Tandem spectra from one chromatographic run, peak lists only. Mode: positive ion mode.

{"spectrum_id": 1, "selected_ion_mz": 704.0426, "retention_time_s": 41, "ms2": [[602.0315, 11], [622.0255, 6], [644.0119, 100], [645.0173, 21], [665.9650, 4], [677.9731, 5], [685.9616, 4]]}

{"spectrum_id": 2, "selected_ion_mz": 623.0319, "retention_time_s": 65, "ms2": [[331.9542, 10], [393.9705, 17], [413.9789, 12], [415.9722, 12], [455.9881, 16], [475.9942, 17], [477.9902, 34], [540.0074, 91], [558.0168, 31], [623.0336, 100]]}

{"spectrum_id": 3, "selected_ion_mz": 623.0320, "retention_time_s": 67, "ms2": [[393.9707, 21], [413.9771, 14], [415.9716, 13], [455.9868, 18], [475.9939, 22], [477.9882, 35], [540.0064, 97], [541.0095, 12], [558.0170, 33], [623.0324, 100]]}

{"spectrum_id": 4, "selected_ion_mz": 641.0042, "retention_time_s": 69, "ms2": [[191.9647, 10], [539.9889, 9], [582.1078, 8], [602.0257, 100], [603.0191, 18], [630.9846, 9], [640.9984, 14]]}

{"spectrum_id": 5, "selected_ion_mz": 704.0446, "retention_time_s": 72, "ms2": [[189.0487, 4], [461.8592, 5], [540.0151, 4], [562.0138, 8], [602.0195, 15], [623.0403, 5], [644.0156, 100], [645.0134, 16], [657.9851, 6]]}

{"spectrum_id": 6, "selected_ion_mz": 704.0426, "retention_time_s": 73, "ms2": [[116.9667, 7], [602.0228, 18], [622.0161, 6], [644.0128, 100], [645.0130, 23], [685.9756, 8]]}

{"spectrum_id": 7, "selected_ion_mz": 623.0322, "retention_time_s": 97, "ms2": [[393.9706, 17], [413.9763, 12], [415.9723, 15], [455.9873, 17], [475.9934, 22], [477.9897, 36], [540.0069, 88], [541.0112, 11], [558.0191, 28], [623.0328, 100]]}

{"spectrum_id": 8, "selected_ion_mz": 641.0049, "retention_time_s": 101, "ms2": [[180.9932, 8], [205.1737, 10], [540.0032, 8], [582.0121, 11], [602.0280, 100], [603.0503, 9], [637.9764, 11]]}

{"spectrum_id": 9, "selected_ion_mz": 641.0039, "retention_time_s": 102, "ms2": [[488.0904, 9], [501.9836, 9], [602.0208, 100], [603.0335, 17]]}

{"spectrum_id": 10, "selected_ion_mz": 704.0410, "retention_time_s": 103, "ms2": [[582.0241, 5], [602.0242, 20], [603.0416, 5], [622.0202, 5], [644.0114, 100], [646.0153, 6], [685.9939, 6]]}

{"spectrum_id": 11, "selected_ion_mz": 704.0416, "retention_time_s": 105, "ms2": [[465.3209, 5], [602.0197, 16], [644.0119, 100], [645.0170, 12], [685.9806, 5]]}

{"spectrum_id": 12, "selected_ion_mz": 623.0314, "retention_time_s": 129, "ms2": [[331.9532, 11], [393.9708, 19], [413.9765, 12], [415.9734, 12], [455.9875, 17], [475.9939, 20], [477.9885, 34], [540.0060, 90], [558.0162, 33], [623.0329, 100]]}

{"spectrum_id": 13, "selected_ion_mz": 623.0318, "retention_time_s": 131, "ms2": [[393.9703, 20], [413.9781, 12], [415.9715, 11], [455.9863, 16], [475.9927, 20], [477.9898, 34], [540.0068, 94], [541.0096, 11], [558.0168, 32], [623.0317, 100]]}

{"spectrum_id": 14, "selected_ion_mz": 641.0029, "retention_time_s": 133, "ms2": [[273.9180, 8], [320.9972, 9], [517.9960, 14], [582.0156, 14], [602.0203, 100], [603.0245, 13], [640.9942, 10]]}

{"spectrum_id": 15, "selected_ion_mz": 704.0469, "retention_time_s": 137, "ms2": [[582.0081, 6], [602.0248, 24], [622.0200, 6], [644.0112, 100], [645.0150, 14], [685.9638, 5]]}

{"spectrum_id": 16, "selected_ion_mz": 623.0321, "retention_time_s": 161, "ms2": [[331.9544, 11], [393.9707, 22], [413.9759, 12], [415.9716, 14], [455.9877, 17], [475.9945, 21], [477.9893, 40], [540.0059, 98], [558.0182, 31], [623.0326, 100]]}

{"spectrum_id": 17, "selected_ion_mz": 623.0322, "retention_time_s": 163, "ms2": [[393.9702, 21], [413.9760, 13], [415.9722, 14], [455.9871, 19], [475.9929, 21], [477.9886, 39], [540.0057, 95], [541.0086, 13], [558.0168, 33], [623.0324, 100]]}

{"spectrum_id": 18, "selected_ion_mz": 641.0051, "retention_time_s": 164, "ms2": [[602.0261, 100], [603.0199, 13]]}

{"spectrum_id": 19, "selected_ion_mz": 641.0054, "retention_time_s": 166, "ms2": [[561.2609, 14], [602.0256, 100], [603.0123, 16]]}

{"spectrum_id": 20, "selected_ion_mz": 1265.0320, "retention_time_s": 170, "ms2": [[266.1338, 5], [269.1649, 4], [614.4188, 4], [622.0452, 11], [644.0125, 100], [645.0217, 11], [1011.1783, 4]]}

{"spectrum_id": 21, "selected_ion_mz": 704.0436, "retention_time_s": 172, "ms2": [[225.0934, 4], [580.3893, 5], [582.0035, 5], [602.0204, 18], [603.0206, 4], [609.0853, 4], [644.0159, 100], [645.0103, 15]]}

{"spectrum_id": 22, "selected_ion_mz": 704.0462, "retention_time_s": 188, "ms2": [[138.9893, 5], [391.2362, 5], [479.0781, 6], [602.0242, 17], [644.0147, 100], [645.0094, 17]]}

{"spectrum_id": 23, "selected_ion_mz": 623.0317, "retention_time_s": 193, "ms2": [[393.9706, 21], [413.9758, 12], [415.9723, 12], [455.9880, 17], [475.9923, 17], [477.9883, 34], [540.0060, 95], [541.0089, 10], [558.0167, 33], [623.0319, 100]]}

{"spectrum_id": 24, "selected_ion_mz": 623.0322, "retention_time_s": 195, "ms2": [[393.9709, 22], [413.9754, 12], [415.9724, 13], [455.9863, 17], [475.9934, 20], [477.9890, 38], [540.0063, 99], [541.0072, 12], [558.0167, 31], [623.0314, 100]]}

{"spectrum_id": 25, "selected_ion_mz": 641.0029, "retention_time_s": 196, "ms2": [[320.9911, 8], [416.9783, 8], [433.0392, 13], [540.0032, 22], [582.0054, 9], [602.0298, 100], [603.0359, 11], [641.0079, 8]]}

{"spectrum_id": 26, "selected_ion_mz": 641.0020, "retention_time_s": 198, "ms2": [[229.1626, 7], [293.1044, 11], [302.1310, 12], [306.9403, 7], [323.0144, 7], [540.0064, 7], [582.0294, 10], [602.0201, 100], [603.0299, 22]]}

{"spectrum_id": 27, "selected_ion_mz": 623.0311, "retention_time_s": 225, "ms2": [[393.9703, 21], [413.9760, 13], [415.9727, 15], [455.9865, 19], [475.9929, 20], [477.9882, 36], [540.0057, 100], [541.0097, 11], [558.0154, 30], [623.0314, 99]]}

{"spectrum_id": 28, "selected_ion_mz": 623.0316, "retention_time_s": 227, "ms2": [[393.9708, 16], [413.9766, 11], [415.9724, 10], [455.9882, 16], [475.9938, 18], [477.9895, 31], [540.0061, 90], [541.0090, 10], [558.0178, 29], [623.0327, 100]]}

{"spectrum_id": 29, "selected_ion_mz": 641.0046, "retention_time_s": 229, "ms2": [[159.0947, 9], [320.8113, 9], [374.8011, 8], [582.0314, 9], [585.7648, 8], [602.0249, 100], [603.0300, 23], [622.0240, 10], [641.0034, 20]]}

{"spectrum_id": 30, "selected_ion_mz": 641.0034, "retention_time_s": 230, "ms2": [[540.0122, 14], [602.0265, 100], [603.0284, 38], [604.0393, 19], [640.9998, 35]]}

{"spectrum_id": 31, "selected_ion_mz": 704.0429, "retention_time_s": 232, "ms2": [[396.8086, 5], [446.2696, 5], [602.0206, 13], [622.0208, 7], [644.0116, 100], [645.0325, 5]]}

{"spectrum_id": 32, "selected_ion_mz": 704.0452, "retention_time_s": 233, "ms2": [[523.0766, 4], [602.0226, 11], [644.0102, 100], [645.0270, 10], [646.0140, 5]]}

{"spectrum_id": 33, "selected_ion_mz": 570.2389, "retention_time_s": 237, "ms2": [[148.0058, 9], [195.1133, 5], [199.9798, 5], [245.0329, 5], [336.9859, 5], [500.2514, 8], [518.2528, 7], [536.2623, 7], [552.2212, 7], [570.2429, 100]]}

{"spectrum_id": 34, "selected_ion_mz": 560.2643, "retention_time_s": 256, "ms2": [[173.0924, 3], [206.1004, 4], [215.1907, 3], [255.2047, 5], [427.0010, 4], [504.3112, 4], [526.2054, 3], [542.2399, 4], [560.2665, 100]]}

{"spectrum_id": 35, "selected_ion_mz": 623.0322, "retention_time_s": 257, "ms2": [[393.9706, 17], [413.9755, 11], [415.9728, 12], [455.9880, 15], [475.9935, 17], [477.9897, 34], [540.0064, 85], [541.0090, 10], [558.0177, 28], [623.0325, 100]]}

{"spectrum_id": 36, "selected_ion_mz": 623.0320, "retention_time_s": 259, "ms2": [[393.9714, 19], [413.9763, 12], [415.9729, 14], [455.9875, 17], [475.9934, 20], [477.9886, 35], [540.0058, 97], [541.0073, 11], [558.0167, 32], [623.0322, 100]]}

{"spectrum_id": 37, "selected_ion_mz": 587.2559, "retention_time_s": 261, "ms2": [[453.2441, 4], [471.2628, 3], [473.3318, 3], [491.3346, 7], [539.2356, 4], [551.2296, 5], [558.0200, 4], [569.2468, 12], [570.2468, 4], [587.2540, 100]]}

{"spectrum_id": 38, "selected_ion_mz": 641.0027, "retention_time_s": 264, "ms2": [[108.0141, 22], [518.0157, 26], [540.0332, 27], [582.0790, 23], [602.0239, 100], [603.0171, 37], [622.0254, 37], [641.0059, 59]]}

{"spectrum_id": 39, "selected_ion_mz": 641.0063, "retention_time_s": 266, "ms2": [[483.7023, 19], [516.3790, 18], [539.9999, 33], [602.0229, 100], [603.0317, 20]]}

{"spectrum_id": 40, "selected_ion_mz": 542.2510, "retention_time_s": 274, "ms2": [[148.0073, 22], [188.9544, 21], [231.1004, 17], [360.9830, 17], [526.2551, 31], [538.2392, 27], [539.2537, 80], [540.2551, 72], [542.2484, 100]]}

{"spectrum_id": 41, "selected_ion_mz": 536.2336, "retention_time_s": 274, "ms2": [[137.1284, 9], [148.0033, 9], [161.1312, 8], [251.9457, 8], [486.2650, 13], [502.2316, 56], [503.2362, 11], [520.2408, 100], [520.3140, 9], [521.2464, 15]]}

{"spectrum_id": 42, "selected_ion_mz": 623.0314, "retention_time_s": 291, "ms2": [[331.9546, 12], [393.9706, 17], [413.9759, 13], [415.9742, 14], [455.9883, 18], [475.9949, 21], [477.9907, 34], [540.0073, 98], [558.0176, 35], [623.0336, 100]]}

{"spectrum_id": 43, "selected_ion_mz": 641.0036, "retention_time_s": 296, "ms2": [[291.0156, 23], [375.0203, 19], [388.1295, 17], [408.4333, 18], [602.0242, 100], [606.1741, 19], [622.0295, 23]]}

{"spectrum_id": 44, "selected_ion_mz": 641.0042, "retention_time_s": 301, "ms2": [[530.9786, 19], [602.0256, 100], [603.0344, 21]]}

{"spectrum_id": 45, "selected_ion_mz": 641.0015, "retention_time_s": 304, "ms2": [[105.0699, 18], [149.9446, 17], [602.0289, 100]]}

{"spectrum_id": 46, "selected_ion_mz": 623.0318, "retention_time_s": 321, "ms2": [[393.9691, 24], [413.9770, 14], [415.9724, 15], [455.9867, 22], [475.9932, 21], [477.9895, 40], [540.0056, 100], [541.0096, 13], [558.0162, 33], [623.0315, 94]]}

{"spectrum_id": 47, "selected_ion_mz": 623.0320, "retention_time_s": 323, "ms2": [[393.9705, 20], [413.9777, 13], [415.9731, 14], [455.9874, 17], [475.9929, 23], [477.9890, 37], [540.0062, 100], [541.0094, 12], [558.0154, 30], [623.0319, 96]]}

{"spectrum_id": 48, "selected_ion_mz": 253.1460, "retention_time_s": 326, "ms2": [[116.0497, 5], [121.0266, 5], [143.0661, 10], [147.0123, 7], [170.0800, 10], [196.1139, 6], [197.0840, 5], [211.0227, 5], [253.1474, 100]]}

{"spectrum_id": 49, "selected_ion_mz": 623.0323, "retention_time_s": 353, "ms2": [[331.9539, 11], [393.9698, 26], [413.9770, 15], [415.9727, 13], [455.9874, 19], [475.9936, 26], [477.9890, 40], [540.0057, 100], [558.0179, 32], [623.0320, 96]]}

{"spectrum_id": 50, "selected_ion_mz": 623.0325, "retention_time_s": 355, "ms2": [[331.9544, 11], [393.9702, 18], [413.9770, 13], [415.9727, 14], [455.9869, 16], [475.9943, 18], [477.9893, 35], [540.0062, 91], [558.0152, 33], [623.0314, 100]]}

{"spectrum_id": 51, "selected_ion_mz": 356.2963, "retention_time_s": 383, "ms2": [[119.0861, 32], [147.0804, 25], [148.0825, 5], [149.0592, 29], [177.0910, 100], [178.0937, 16]]}

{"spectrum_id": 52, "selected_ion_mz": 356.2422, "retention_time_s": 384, "ms2": [[119.0862, 21], [120.0952, 5], [136.0571, 5], [147.0805, 54], [149.0584, 56], [149.1377, 5], [177.0902, 100], [178.0914, 5], [338.3425, 6], [340.3553, 10]]}

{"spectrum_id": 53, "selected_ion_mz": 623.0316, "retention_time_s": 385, "ms2": [[331.9550, 12], [393.9707, 20], [413.9763, 17], [415.9732, 15], [455.9873, 20], [475.9936, 20], [477.9893, 42], [540.0067, 100], [558.0165, 34], [623.0316, 94]]}

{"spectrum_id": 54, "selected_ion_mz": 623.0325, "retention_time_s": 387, "ms2": [[331.9539, 14], [393.9708, 21], [413.9752, 14], [455.9881, 19], [475.9924, 23], [477.9894, 38], [540.0059, 100], [541.0098, 13], [558.0166, 33], [623.0325, 94]]}

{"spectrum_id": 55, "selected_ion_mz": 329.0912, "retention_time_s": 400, "ms2": [[128.0522, 60], [129.0517, 6], [130.0541, 5], [167.0909, 4], [219.0076, 100], [220.0095, 16], [221.0019, 8], [244.0033, 50], [245.0028, 7], [329.0877, 8]]}

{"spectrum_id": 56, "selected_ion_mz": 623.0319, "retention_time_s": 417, "ms2": [[393.9699, 25], [413.9769, 16], [415.9731, 15], [455.9871, 20], [475.9937, 21], [477.9896, 39], [540.0058, 100], [541.0106, 11], [558.0161, 32], [623.0322, 89]]}

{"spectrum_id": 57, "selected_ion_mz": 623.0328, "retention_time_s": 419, "ms2": [[393.9717, 20], [413.9771, 12], [415.9720, 13], [455.9876, 18], [475.9935, 21], [477.9894, 37], [540.0060, 100], [541.0114, 12], [558.0192, 28], [623.0316, 92]]}

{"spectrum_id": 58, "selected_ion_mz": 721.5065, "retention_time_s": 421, "ms2": [[145.0110, 3], [159.1128, 2], [181.1226, 2], [525.2905, 2], [721.5072, 100]]}

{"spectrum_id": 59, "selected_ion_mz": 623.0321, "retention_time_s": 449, "ms2": [[331.9546, 13], [393.9704, 22], [413.9760, 15], [415.9720, 13], [455.9882, 20], [475.9916, 22], [477.9898, 36], [540.0060, 96], [558.0170, 35], [623.0312, 100]]}

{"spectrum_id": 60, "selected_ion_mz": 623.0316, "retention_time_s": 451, "ms2": [[331.9536, 10], [393.9720, 16], [413.9768, 16], [455.9850, 17], [475.9924, 19], [477.9887, 35], [540.0064, 97], [541.0086, 11], [558.0167, 32], [623.0323, 100]]}

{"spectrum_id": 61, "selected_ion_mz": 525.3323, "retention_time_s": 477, "ms2": [[184.0709, 8], [254.2426, 4], [280.2573, 4], [282.2799, 4], [286.3126, 6], [298.3391, 4], [467.2884, 4], [522.5988, 16], [523.6005, 10], [525.3320, 100]]}

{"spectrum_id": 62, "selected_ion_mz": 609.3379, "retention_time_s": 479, "ms2": [[184.0606, 3], [283.2641, 4], [310.3136, 3], [319.1790, 3], [341.2371, 5], [342.2377, 3], [609.3391, 100]]}

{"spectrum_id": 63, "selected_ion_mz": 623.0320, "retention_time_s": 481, "ms2": [[331.9532, 14], [393.9696, 23], [413.9757, 13], [415.9731, 14], [455.9884, 18], [475.9961, 23], [477.9886, 38], [540.0058, 94], [558.0180, 33], [623.0318, 100]]}

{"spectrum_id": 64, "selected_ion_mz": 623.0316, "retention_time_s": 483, "ms2": [[331.9531, 11], [393.9706, 22], [413.9761, 14], [415.9736, 15], [455.9864, 20], [475.9936, 21], [477.9883, 35], [540.0063, 94], [558.0172, 33], [623.0320, 100]]}

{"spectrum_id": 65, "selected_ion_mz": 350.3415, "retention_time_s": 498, "ms2": [[112.0745, 24], [140.1063, 4], [154.1233, 8], [168.1389, 4], [182.1552, 4], [196.1698, 2], [210.1841, 3], [225.2006, 2], [294.2838, 2], [350.3411, 100]]}

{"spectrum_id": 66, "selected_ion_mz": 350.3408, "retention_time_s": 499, "ms2": [[112.0766, 25], [140.1052, 2], [154.1239, 9], [168.1356, 4], [182.1539, 5], [224.2030, 4], [252.2297, 2], [266.2447, 4], [308.2929, 3], [350.3408, 100]]}

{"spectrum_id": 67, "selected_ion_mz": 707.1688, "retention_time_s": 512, "ms2": [[184.0713, 19], [223.0688, 13], [299.0635, 10], [301.0606, 11], [355.0707, 16], [356.0699, 9], [357.0740, 12], [358.0633, 8], [359.0223, 10], [707.1689, 100]]}

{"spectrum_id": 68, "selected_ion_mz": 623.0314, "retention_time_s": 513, "ms2": [[393.9705, 22], [413.9778, 17], [415.9724, 13], [455.9879, 18], [475.9941, 20], [477.9888, 39], [540.0064, 96], [541.0076, 13], [558.0179, 33], [623.0321, 100]]}

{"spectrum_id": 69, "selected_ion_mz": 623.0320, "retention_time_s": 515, "ms2": [[393.9711, 21], [413.9751, 13], [415.9721, 14], [455.9877, 19], [475.9938, 19], [477.9890, 36], [540.0059, 94], [541.0080, 11], [558.0164, 32], [623.0320, 100]]}

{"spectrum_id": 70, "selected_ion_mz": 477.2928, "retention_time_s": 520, "ms2": [[147.1137, 13], [253.0416, 100], [254.0438, 10], [271.0542, 13], [309.1037, 50], [310.1102, 8], [327.1077, 6], [365.1709, 23], [366.1692, 5]]}

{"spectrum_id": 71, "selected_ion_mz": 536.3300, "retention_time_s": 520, "ms2": [[253.0421, 65], [281.2963, 17], [282.2804, 67], [283.2862, 11], [309.1051, 100], [310.1069, 23], [365.1665, 75], [366.1699, 15], [421.2321, 11], [499.2743, 14]]}

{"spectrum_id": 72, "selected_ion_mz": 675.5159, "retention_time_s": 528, "ms2": [[175.1105, 2], [184.0710, 11], [321.2406, 10], [355.2883, 2], [356.3047, 2], [377.2663, 13], [378.2766, 3], [672.5825, 2], [673.4973, 3], [675.5176, 100]]}

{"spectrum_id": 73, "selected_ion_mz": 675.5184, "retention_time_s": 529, "ms2": [[183.1434, 4], [184.0730, 16], [219.1343, 5], [310.2980, 4], [311.1214, 4], [321.2436, 11], [322.2440, 5], [377.2621, 8], [675.5167, 100]]}

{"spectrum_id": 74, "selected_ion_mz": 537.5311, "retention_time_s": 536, "ms2": [[155.1031, 4], [193.1871, 4], [281.2949, 12], [282.2786, 100], [283.0326, 7], [283.2806, 22], [299.3025, 17], [309.0984, 11], [336.8075, 6], [366.1784, 5]]}

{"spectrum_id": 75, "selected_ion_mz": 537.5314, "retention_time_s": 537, "ms2": [[262.2496, 7], [281.2915, 18], [282.2788, 100], [283.2802, 19], [299.3040, 12], [309.1089, 4], [365.1637, 4]]}

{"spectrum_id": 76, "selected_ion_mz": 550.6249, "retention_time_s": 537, "ms2": [[189.1737, 5], [242.0912, 5], [282.2803, 11], [295.2793, 8], [298.3523, 9], [300.3126, 7], [377.2047, 6], [425.3199, 5], [494.0033, 11], [550.6290, 100]]}

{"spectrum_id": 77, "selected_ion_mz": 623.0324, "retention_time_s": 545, "ms2": [[331.9539, 11], [393.9710, 20], [413.9773, 14], [415.9742, 13], [455.9883, 20], [475.9933, 23], [477.9893, 38], [540.0062, 95], [558.0178, 31], [623.0322, 100]]}

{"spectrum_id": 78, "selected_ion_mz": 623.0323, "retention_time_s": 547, "ms2": [[331.9534, 13], [393.9713, 21], [413.9762, 13], [415.9722, 15], [455.9871, 20], [475.9922, 23], [477.9884, 39], [540.0062, 100], [558.0169, 33], [623.0317, 98]]}

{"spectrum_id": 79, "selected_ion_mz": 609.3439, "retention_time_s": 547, "ms2": [[125.1373, 4], [282.2811, 7], [283.2658, 6], [308.2950, 9], [310.3108, 12], [323.2983, 4], [493.9738, 4], [563.5469, 4], [607.3341, 4], [609.3407, 100]]}

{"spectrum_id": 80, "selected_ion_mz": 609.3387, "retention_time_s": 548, "ms2": [[219.2169, 4], [225.1110, 4], [252.2163, 4], [280.2632, 7], [282.2846, 4], [310.3100, 11], [311.3196, 5], [325.3189, 6], [327.3382, 5], [609.3424, 100]]}

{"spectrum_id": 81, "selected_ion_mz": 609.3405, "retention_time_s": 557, "ms2": [[309.3248, 7], [310.3092, 30], [311.3139, 10], [323.3023, 10], [324.2887, 13], [327.3367, 18], [341.3151, 8], [495.2660, 6], [607.3873, 5], [609.3387, 100]]}

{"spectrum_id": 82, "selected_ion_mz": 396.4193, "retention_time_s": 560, "ms2": [[107.0908, 3], [130.1576, 11], [176.0319, 3], [242.2487, 4], [284.2975, 5], [340.3622, 11], [341.3546, 3], [379.1596, 3], [394.3528, 3], [396.4200, 100]]}

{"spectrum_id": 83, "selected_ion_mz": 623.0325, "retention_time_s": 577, "ms2": [[331.9533, 11], [393.9701, 20], [413.9751, 14], [415.9720, 12], [455.9874, 21], [475.9936, 19], [477.9886, 34], [540.0057, 100], [558.0169, 32], [623.0319, 96]]}

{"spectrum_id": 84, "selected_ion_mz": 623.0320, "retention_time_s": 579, "ms2": [[393.9708, 26], [413.9771, 17], [415.9704, 12], [455.9861, 21], [475.9940, 21], [477.9890, 41], [540.0071, 100], [541.0067, 12], [558.0164, 34], [623.0318, 96]]}

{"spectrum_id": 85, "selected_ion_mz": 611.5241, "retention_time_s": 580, "ms2": [[167.0528, 23], [239.0944, 58], [281.0501, 18], [285.0099, 17], [299.0604, 43], [300.0591, 16], [355.0663, 83], [356.0673, 26], [609.3349, 21], [611.5260, 100]]}

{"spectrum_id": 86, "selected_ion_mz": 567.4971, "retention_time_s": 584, "ms2": [[281.2932, 25], [282.2794, 58], [283.2804, 26], [299.3036, 13], [309.3276, 14], [310.3087, 69], [311.3113, 23], [313.2895, 7], [327.3397, 16], [567.4958, 100]]}

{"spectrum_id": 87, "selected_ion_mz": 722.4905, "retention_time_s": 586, "ms2": [[439.2030, 18], [495.2655, 90], [496.2687, 27], [551.3278, 100], [552.3312, 34], [607.3907, 78], [608.3937, 29], [663.4527, 40], [664.4564, 18], [685.4353, 35]]}

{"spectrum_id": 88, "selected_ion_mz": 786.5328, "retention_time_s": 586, "ms2": [[124.0866, 100], [125.0833, 23], [495.2658, 39], [496.2696, 15], [551.3288, 47], [552.3307, 13], [607.3884, 38], [608.3958, 12], [663.4510, 22], [664.4593, 7]]}

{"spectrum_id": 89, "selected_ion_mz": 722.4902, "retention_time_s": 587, "ms2": [[439.2034, 21], [495.2656, 100], [496.2685, 29], [551.3278, 94], [552.3310, 34], [607.3908, 75], [608.3940, 29], [663.4540, 36], [664.4577, 16], [685.4341, 36]]}

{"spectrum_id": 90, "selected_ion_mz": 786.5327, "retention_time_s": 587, "ms2": [[124.0868, 100], [125.0830, 15], [439.2031, 10], [495.2648, 33], [496.2673, 12], [551.3302, 49], [552.3334, 19], [607.3910, 35], [608.3912, 20], [663.4536, 20]]}

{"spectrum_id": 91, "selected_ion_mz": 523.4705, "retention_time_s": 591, "ms2": [[205.0787, 4], [210.1491, 4], [239.2311, 4], [298.3544, 4], [365.9501, 5], [393.9753, 5], [520.3906, 5], [523.4694, 100]]}

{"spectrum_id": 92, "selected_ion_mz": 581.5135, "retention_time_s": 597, "ms2": [[121.0985, 3], [145.0709, 3], [151.9770, 4], [269.1358, 4], [282.2819, 7], [310.3078, 5], [579.3714, 4], [579.4995, 11], [579.6572, 4], [581.5091, 100]]}

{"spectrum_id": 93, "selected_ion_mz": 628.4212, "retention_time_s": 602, "ms2": [[249.0790, 22], [529.3226, 33], [530.3260, 33], [572.3743, 100], [573.3748, 34], [574.3692, 51], [585.3854, 25], [588.3993, 31], [589.4025, 30], [605.4171, 23]]}

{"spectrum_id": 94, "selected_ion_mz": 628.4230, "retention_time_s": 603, "ms2": [[277.0761, 16], [529.3148, 25], [530.3253, 37], [572.3728, 100], [573.3733, 27], [574.3705, 41], [587.3926, 19], [588.3978, 25], [589.3891, 17], [605.4103, 18]]}

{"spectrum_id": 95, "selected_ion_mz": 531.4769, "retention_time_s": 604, "ms2": [[107.0491, 100], [147.0826, 26], [149.0590, 73], [163.1105, 53], [189.0891, 10], [205.1203, 14], [207.1035, 10], [219.1743, 21], [515.4434, 19], [516.4529, 20]]}

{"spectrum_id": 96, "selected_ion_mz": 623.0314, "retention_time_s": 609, "ms2": [[393.9711, 23], [413.9764, 12], [415.9706, 12], [455.9872, 14], [475.9917, 23], [477.9892, 40], [540.0055, 96], [541.0064, 14], [558.0162, 30], [623.0311, 100]]}

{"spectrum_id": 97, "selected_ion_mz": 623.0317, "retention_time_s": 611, "ms2": [[331.9535, 11], [393.9704, 22], [413.9755, 13], [415.9717, 10], [455.9880, 15], [475.9936, 18], [477.9886, 40], [540.0055, 97], [558.0176, 34], [623.0315, 100]]}

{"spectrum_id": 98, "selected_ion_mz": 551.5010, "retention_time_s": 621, "ms2": [[112.1200, 5], [115.9622, 5], [170.9297, 4], [176.0250, 5], [202.1146, 5], [283.2709, 5], [549.3918, 5], [551.5015, 100]]}

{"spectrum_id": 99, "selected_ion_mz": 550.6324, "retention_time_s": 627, "ms2": [[133.9742, 9], [135.9664, 9], [197.1139, 6], [240.9633, 6], [240.9966, 5], [283.2772, 6], [298.3413, 5], [314.3349, 5], [342.9200, 6], [550.6270, 100]]}

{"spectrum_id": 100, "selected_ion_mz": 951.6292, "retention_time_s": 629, "ms2": [[317.1518, 7], [318.1622, 13], [319.1545, 12], [374.2213, 8], [375.2151, 5], [429.2692, 5], [911.0364, 5], [951.6299, 100]]}

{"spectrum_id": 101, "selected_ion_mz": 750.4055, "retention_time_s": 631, "ms2": [[709.3820, 100], [710.3854, 41], [711.3801, 61], [712.3793, 12]]}

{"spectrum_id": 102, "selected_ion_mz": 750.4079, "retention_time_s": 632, "ms2": [[709.3796, 100], [710.3842, 44], [711.3809, 53], [712.3840, 15]]}

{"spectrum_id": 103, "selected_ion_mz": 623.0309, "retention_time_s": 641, "ms2": [[331.9520, 8], [393.9711, 19], [413.9769, 16], [455.9873, 16], [475.9951, 16], [477.9884, 36], [540.0060, 92], [541.0126, 9], [558.0178, 31], [623.0305, 100]]}

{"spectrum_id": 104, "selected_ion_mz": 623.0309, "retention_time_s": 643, "ms2": [[393.9688, 24], [413.9773, 20], [415.9752, 14], [455.9852, 23], [475.9899, 18], [477.9925, 32], [540.0073, 100], [541.0067, 11], [558.0143, 36], [623.0312, 96]]}

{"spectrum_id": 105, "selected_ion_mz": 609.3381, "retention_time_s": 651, "ms2": [[206.9760, 6], [237.1081, 7], [270.2180, 6], [356.1428, 5], [607.5153, 9], [609.3367, 100]]}

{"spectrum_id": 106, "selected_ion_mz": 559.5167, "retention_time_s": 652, "ms2": [[133.9723, 9], [217.0231, 5], [473.3314, 5], [557.4340, 7], [559.5193, 100]]}

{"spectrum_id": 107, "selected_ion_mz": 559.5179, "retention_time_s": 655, "ms2": [[158.9694, 6], [390.1480, 5], [391.9605, 5], [496.3287, 6], [557.2406, 6], [557.4230, 7], [559.5164, 100]]}

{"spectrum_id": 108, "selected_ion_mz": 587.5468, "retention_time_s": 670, "ms2": [[97.0997, 3], [175.0023, 3], [199.0205, 3], [355.1720, 3], [499.3969, 3], [587.5471, 100]]}

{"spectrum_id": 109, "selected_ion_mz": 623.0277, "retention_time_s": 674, "ms2": [[331.9567, 9], [393.9637, 13], [413.9725, 18], [415.9740, 11], [455.9873, 12], [475.9910, 13], [477.9921, 24], [540.0037, 76], [558.0159, 26], [623.0326, 100]]}

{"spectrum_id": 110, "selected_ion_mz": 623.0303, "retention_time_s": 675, "ms2": [[331.9501, 23], [393.9761, 21], [415.9767, 17], [455.9908, 23], [475.9947, 29], [477.9926, 58], [540.0079, 100], [541.0052, 17], [558.0213, 29], [623.0305, 96]]}

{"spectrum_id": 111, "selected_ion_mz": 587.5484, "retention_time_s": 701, "ms2": [[245.0648, 5], [277.1627, 5], [379.0959, 6], [382.1313, 5], [585.5097, 5], [587.5468, 100]]}

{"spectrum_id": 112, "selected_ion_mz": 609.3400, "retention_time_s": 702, "ms2": [[174.9917, 5], [219.1402, 5], [411.1568, 5], [453.3266, 5], [606.4388, 5], [609.3397, 100]]}

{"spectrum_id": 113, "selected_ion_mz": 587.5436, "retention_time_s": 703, "ms2": [[141.0225, 5], [275.9727, 5], [287.1507, 5], [306.1874, 4], [400.9982, 4], [450.9924, 4], [520.1859, 5], [585.4246, 8], [587.5498, 100]]}

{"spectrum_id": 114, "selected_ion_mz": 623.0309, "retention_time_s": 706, "ms2": [[289.9392, 17], [331.9510, 16], [393.9643, 25], [413.9781, 22], [455.9839, 21], [477.9897, 33], [540.0056, 100], [558.0136, 34], [621.4194, 15], [623.0287, 100]]}

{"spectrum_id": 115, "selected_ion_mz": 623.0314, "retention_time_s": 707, "ms2": [[393.9715, 29], [415.9771, 17], [475.9956, 27], [477.9894, 41], [540.0099, 89], [541.0145, 32], [558.0148, 45], [620.4378, 14], [621.4385, 13], [623.0327, 100]]}

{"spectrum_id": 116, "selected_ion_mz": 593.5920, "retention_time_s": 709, "ms2": [[115.9651, 5], [211.1023, 7], [267.1532, 6], [282.2747, 6], [309.3255, 11], [310.3106, 100], [311.3140, 21], [312.3120, 7], [327.3337, 26], [328.3351, 16]]}

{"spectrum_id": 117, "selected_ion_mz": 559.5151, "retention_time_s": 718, "ms2": [[148.9899, 5], [281.2948, 5], [325.3356, 5], [338.1088, 5], [351.1765, 4], [357.0139, 5], [557.4449, 7], [559.5172, 100]]}

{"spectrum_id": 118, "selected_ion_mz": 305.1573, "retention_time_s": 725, "ms2": [[132.9873, 4], [150.0750, 5], [189.9777, 4], [212.2369, 6], [305.1568, 100]]}

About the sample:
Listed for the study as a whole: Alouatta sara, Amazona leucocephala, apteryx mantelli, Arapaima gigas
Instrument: maXis
Method: positive ESI, C18, maXis qTOF
Order: coliiformes
Extract: methanol (100%)
Material: gall bladder
Study: BileAcid - AnimalExtracts 88 positive
Keywords: bile acid, animal extract
